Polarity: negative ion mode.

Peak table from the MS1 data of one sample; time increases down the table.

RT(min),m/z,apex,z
1.67,246.858,1.1e1,-
1.67,1116.044,5.4e1,-
1.67,517.947,4.1e1,-
1.67,1098.069,3.3e1,-
1.67,1489.047,3.2e1,1
1.67,766.971,2.3e1,-
1.67,340.018,1.2e1,-
1.67,781.988,9.1e0,-
1.67,596.928,7.8e0,-
1.68,520.079,4.8e1,-
1.68,276.989,2.8e1,-
1.68,1491.079,2.5e1,-
1.68,840.906,2.3e1,-
1.68,1140.029,2.2e1,-
1.68,721.047,1.9e1,-
1.68,485.917,1.8e1,-
1.68,893.167,1.5e1,-
1.68,128.934,1.4e1,-
1.68,1167.941,8.4e0,-
1.69,870.960,4.7e1,-
1.69,359.228,4.3e1,-
1.69,891.174,4.2e1,-
1.69,1076.109,3.8e1,-
1.69,1102.052,3.7e1,-
1.69,638.116,3.7e1,-
1.69,807.923,2.0e1,-
1.70,774.976,4.3e1,-
1.70,359.773,3.7e1,-
1.70,852.951,3.6e1,-
1.70,1688.234,2.7e1,-
1.70,346.822,2.4e1,-
1.70,168.888,1.8e1,-
1.70,1025.147,1.6e1,-
1.70,1689.313,1.2e1,-
1.70,117.019,1.2e1,-
1.70,138.972,6.1e0,-
1.71,360.160,2.2e1,-
1.71,1152.994,1.9e1,-
1.71,498.002,1.8e1,-
1.71,134.977,1.5e1,-
1.71,892.938,9.1e0,-
1.72,528.944,3.2e1,-
1.72,661.060,2.3e1,-
1.72,1155.000,1.4e1,-
1.72,846.971,7.2e0,-
1.73,410.941,3.2e1,1
1.73,529.962,2.8e1,-
1.73,163.060,2.0e1,-
1.73,222.898,9.4e0,-
1.73,425.868,8.5e0,-
1.73,528.952,3.1e1,-
1.74,970.172,4.2e1,-
1.74,196.961,1.5e1,-
1.74,115.005,1.3e1,-
1.74,513.998,1.3e1,-
1.74,429.956,1.0e1,-
1.75,511.992,4.2e1,1
1.75,116.927,2.8e1,-
1.76,452.944,2.3e1,-
1.76,226.882,1.3e1,-
1.76,358.311,1.1e1,-
1.77,493.943,2.5e1,-
1.77,152.897,2.0e1,-
1.78,162.898,1.1e1,-
1.78,126.948,9.6e0,-
1.78,209.893,6.1e0,-
1.78,111.011,5.1e0,-
1.78,631.172,2.5e1,-
1.78,183.020,1.4e1,-
1.79,115.002,1.3e1,-
1.79,521.061,5.1e0,-
1.81,128.034,3.0e1,-
1.82,927.293,3.3e1,-
1.82,188.055,1.8e1,-
1.83,565.039,2.1e1,-
1.83,120.996,1.4e1,-
1.83,307.086,8.1e0,-
1.83,162.987,5.1e0,-
1.84,602.997,6.1e0,-
1.84,179.047,6.0e0,-
1.84,617.969,3.0e0,-
1.85,1207.361,4.5e1,1
1.85,102.951,1.8e1,-
1.86,309.123,2.2e1,-
1.86,308.017,1.7e1,-
1.87,309.116,2.4e1,-
1.87,717.985,9.7e0,-
1.87,261.930,5.6e0,-
1.88,764.207,3.7e1,-
1.88,634.144,1.1e1,-
1.88,160.898,6.1e0,-
1.88,410.921,4.1e0,-
1.89,762.024,4.0e1,-
1.89,428.158,2.2e1,-
1.89,636.100,1.3e1,-
1.89,635.106,5.3e1,-
1.89,180.067,4.2e1,-
1.89,172.957,3.0e1,-
1.89,338.054,1.9e1,-
1.89,836.027,9.1e0,-
1.90,287.956,5.3e1,-
1.90,344.039,5.0e1,-
1.90,651.098,2.4e1,-
1.90,150.039,2.0e1,-
1.90,662.060,1.8e1,-
1.91,669.189,3.8e1,-
1.91,733.093,1.1e1,-
1.91,117.931,7.9e0,-
1.91,133.015,4.1e0,-
1.91,142.048,3.0e0,-
1.92,1059.326,4.1e1,-
1.92,1061.318,1.0e1,-
1.92,188.946,9.6e0,-
1.93,196.890,4.1e0,-
1.95,520.073,3.3e1,-
1.95,162.896,9.0e0,-
1.96,178.048,2.9e1,-
1.96,716.972,5.1e0,-
1.97,103.920,6.1e0,-
1.99,260.025,2.2e1,-
1.99,777.212,1.1e1,-
1.99,1353.370,7.1e0,-
2.00,450.056,5.0e1,-
2.00,490.067,1.8e1,-
2.01,520.074,3.3e1,-
2.01,1007.263,1.8e1,-
2.01,102.947,1.6e1,-
2.01,456.943,1.2e1,-
2.01,709.112,7.1e0,-
2.01,113.021,6.1e0,-
2.02,701.152,5.6e0,-
2.03,161.882,5.1e0,-
2.03,713.140,4.1e0,-
2.05,133.049,2.8e1,-
2.06,137.009,5.0e1,-
2.06,686.189,3.9e1,-
2.06,687.183,1.8e1,-
2.06,565.050,1.3e1,-
2.06,159.894,5.1e0,-
2.06,1079.310,4.1e0,-
2.06,879.177,3.0e0,-
2.07,161.043,2.0e1,-
2.07,666.070,9.1e0,-
2.07,132.870,6.1e0,-
2.08,1191.363,5.4e1,-
2.08,361.034,6.1e0,-
2.09,1080.287,5.1e0,-
2.09,364.122,5.1e0,-
2.10,494.081,1.2e1,-
2.10,713.140,4.1e0,-
2.11,665.064,1.7e1,-
2.11,614.144,8.1e0,-
2.13,661.187,1.9e1,-
2.13,479.032,7.1e0,-
2.15,152.896,1.4e1,-
2.16,102.947,1.7e1,-
2.16,206.980,9.1e0,-
2.16,456.944,7.1e0,-
2.18,208.062,1.1e1,-
2.18,119.032,9.2e0,-
2.20,612.138,2.2e1,-
2.20,102.951,1.3e1,-
2.21,304.075,2.1e1,-
2.22,447.995,2.6e1,-
2.22,147.063,1.5e1,-
2.22,113.021,9.8e0,-
2.22,161.047,2.3e1,-
2.23,141.017,2.0e1,-
2.23,152.904,1.0e1,-
2.24,135.045,3.1e1,-
2.24,103.922,1.2e1,-
2.25,172.960,7.1e0,-
2.26,413.994,4.1e1,-
2.26,408.034,3.4e1,-
2.26,551.175,1.6e1,-
2.26,361.047,9.0e0,-
2.26,422.076,5.1e0,-
2.27,116.928,2.5e1,-
2.27,333.077,2.3e1,-
2.27,461.957,1.5e1,-
2.27,412.013,1.3e1,-
2.27,309.127,1.2e1,-
2.27,578.142,1.4e1,-
2.27,702.075,8.5e0,-
2.28,490.068,4.0e1,-
2.29,645.120,2.6e1,-
2.29,777.229,2.4e1,-
2.29,152.896,1.9e1,-
2.30,137.009,4.1e1,-
2.31,636.082,1.3e1,-
2.33,103.038,1.4e1,-
2.33,494.085,1.1e1,-
2.34,612.148,2.0e1,-
2.34,284.118,1.6e1,-
2.34,183.017,1.5e1,-
2.34,134.988,7.1e0,-
2.36,102.947,1.7e1,-
2.37,115.921,3.0e0,-
2.38,366.034,1.8e1,-
2.39,600.950,3.0e0,-
